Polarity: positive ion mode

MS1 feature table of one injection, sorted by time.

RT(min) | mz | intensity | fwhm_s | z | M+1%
0.84 | 192.032 | 5.0e3 | 4 | - | -
0.84 | 645.172 | 4.8e3 | 2 | 1 | 31
0.84 | 238.039 | 4.7e3 | 3 | - | -
0.84 | 702.113 | 4.4e3 | 4 | 1 | 37
0.84 | 518.596 | 3.5e3 | 3 | 2 | 64
0.84 | 401.308 | 3.3e3 | 2 | - | -
0.84 | 817.161 | 3.1e3 | 2 | - | -
0.84 | 593.158 | 3.1e3 | 3 | 2 | 88
0.85 | 250.054 | 1.7e4 | 4 | - | -
0.85 | 103.054 | 1.7e4 | 3 | - | -
0.85 | 109.064 | 1.6e4 | 3 | - | -
0.85 | 464.096 | 1.6e4 | 3 | 1 | 19
0.85 | 117.057 | 1.6e4 | 3 | - | -
0.85 | 566.196 | 1.3e4 | 3 | 1 | 43
0.85 | 136.348 | 1.2e4 | 2 | - | -
0.85 | 417.074 | 1.2e4 | 3 | 1 | 19
0.85 | 510.610 | 1.1e4 | 3 | 2 | 56
0.85 | 107.049 | 1.0e4 | 4 | - | -
0.85 | 718.089 | 9.6e3 | 3 | 1 | 28
0.85 | 612.130 | 9.3e3 | 3 | 2 | 77
0.85 | 282.006 | 8.4e3 | 4 | - | -
0.85 | 756.040 | 6.2e3 | 3 | 1 | 37
0.85 | 604.147 | 6.1e3 | 2 | 2 | 53
0.85 | 801.191 | 6.0e3 | 2 | 1 | 36
0.85 | 412.086 | 5.8e3 | 3 | 2 | 51
0.85 | 447.107 | 4.7e3 | 3 | - | -
0.85 | 650.144 | 4.4e3 | 3 | 1 | 51
0.85 | 597.140 | 4.2e3 | 3 | - | -
0.85 | 628.106 | 4.2e3 | 3 | 2 | 59
0.85 | 601.148 | 4.1e3 | 3 | 2 | 60
0.85 | 135.066 | 3.6e3 | 3 | - | -
0.85 | 622.139 | 3.0e3 | 3 | - | -
0.85 | 338.055 | 9.2e3 | 3 | 1 | 24
0.85 | 537.021 | 9.1e3 | 4 | 1 | 19
0.85 | 349.983 | 8.9e3 | 3 | - | -
0.85 | 310.564 | 8.9e3 | 3 | 1 | 9
0.85 | 226.046 | 6.7e3 | 3 | - | -
0.85 | 740.060 | 3.2e3 | 3 | - | -
0.85 | 206.081 | 3.0e3 | 3 | - | -
0.86 | 485.055 | 9.8e3 | 4 | 1 | 22
0.86 | 367.994 | 4.2e3 | 5 | - | -
0.86 | 294.181 | 3.2e3 | 2 | - | -
0.87 | 195.078 | 3.6e3 | 3 | - | -
0.87 | 541.092 | 3.2e3 | 4 | - | -
0.87 | 195.074 | 4.0e3 | 2 | - | -
0.88 | 248.149 | 1.9e4 | 4 | - | -
0.88 | 532.196 | 4.9e3 | 1 | - | -
0.88 | 570.139 | 4.4e3 | 2 | - | -
0.89 | 482.217 | 1.2e4 | 2 | 1 | 22
0.89 | 520.162 | 7.3e3 | 2 | 1 | 21
0.89 | 449.090 | 5.6e3 | 3 | 1 | 19
0.89 | 170.013 | 4.2e3 | 5 | - | -
0.89 | 538.169 | 3.7e3 | 3 | - | -
0.89 | 466.236 | 3.5e3 | 3 | - | -
0.89 | 373.101 | 5.1e3 | 3 | - | -
0.89 | 495.171 | 3.1e3 | 2 | - | -
0.90 | 416.260 | 6.9e3 | 2 | - | -
0.90 | 317.114 | 6.5e3 | 3 | - | -
0.90 | 331.170 | 5.2e3 | 3 | - | -
0.90 | 488.194 | 4.6e3 | 3 | 1 | 24
0.90 | 623.256 | 3.9e3 | 2 | - | -
0.90 | 385.663 | 3.6e3 | 2 | - | -
0.90 | 301.645 | 3.2e3 | 3 | - | -
0.90 | 399.113 | 1.7e4 | 3 | - | -
0.90 | 470.183 | 1.6e4 | 3 | - | -
0.90 | 623.262 | 4.3e3 | 3 | - | -
0.90 | 462.195 | 3.9e3 | 2 | - | -
0.90 | 385.099 | 3.8e3 | 3 | - | -
0.90 | 568.155 | 3.1e3 | 3 | - | -
0.91 | 344.056 | 5.2e3 | 5 | - | -
0.91 | 405.188 | 4.1e3 | 3 | - | -
0.91 | 360.024 | 3.4e3 | 6 | - | -
0.91 | 274.093 | 3.4e3 | 3 | - | -
0.92 | 272.960 | 3.2e3 | 3 | - | -
0.92 | 189.007 | 1.2e4 | 3 | 1 | 10
0.92 | 322.076 | 5.7e3 | 6 | - | -
0.92 | 173.028 | 3.5e3 | 3 | - | -
0.93 | 195.965 | 5.0e3 | 4 | - | -
0.94 | 160.987 | 6.3e3 | 3 | - | -
0.94 | 273.955 | 4.9e3 | 1 | - | -
0.94 | 316.050 | 3.7e3 | 3 | - | -
0.94 | 203.035 | 3.1e3 | 3 | - | -
0.94 | 255.942 | 3.6e3 | 7 | - | -
0.94 | 232.927 | 3.0e3 | 4 | - | -
0.95 | 260.195 | 3.4e3 | 2 | - | -
0.96 | 268.020 | 9.1e3 | 9 | - | -
0.96 | 360.179 | 6.8e3 | 6 | - | -
0.96 | 351.126 | 7.0e3 | 2 | - | -
0.96 | 482.215 | 3.5e3 | 4 | - | -
0.96 | 520.169 | 3.1e3 | 4 | - | -
0.97 | 293.155 | 8.1e3 | 4 | 2 | 47
0.97 | 737.190 | 4.7e3 | 4 | - | -
0.97 | 620.252 | 4.5e3 | 4 | - | -
0.97 | 394.671 | 4.4e3 | 2 | - | -
0.97 | 393.650 | 4.3e3 | 4 | - | -
0.97 | 437.063 | 3.5e3 | 5 | - | -
0.97 | 533.165 | 3.4e3 | 5 | 2 | 40
0.97 | 364.138 | 2.0e4 | 5 | 1 | 14
0.97 | 488.194 | 1.8e4 | 5 | 1 | 18
0.97 | 331.170 | 1.7e4 | 4 | 1 | 25
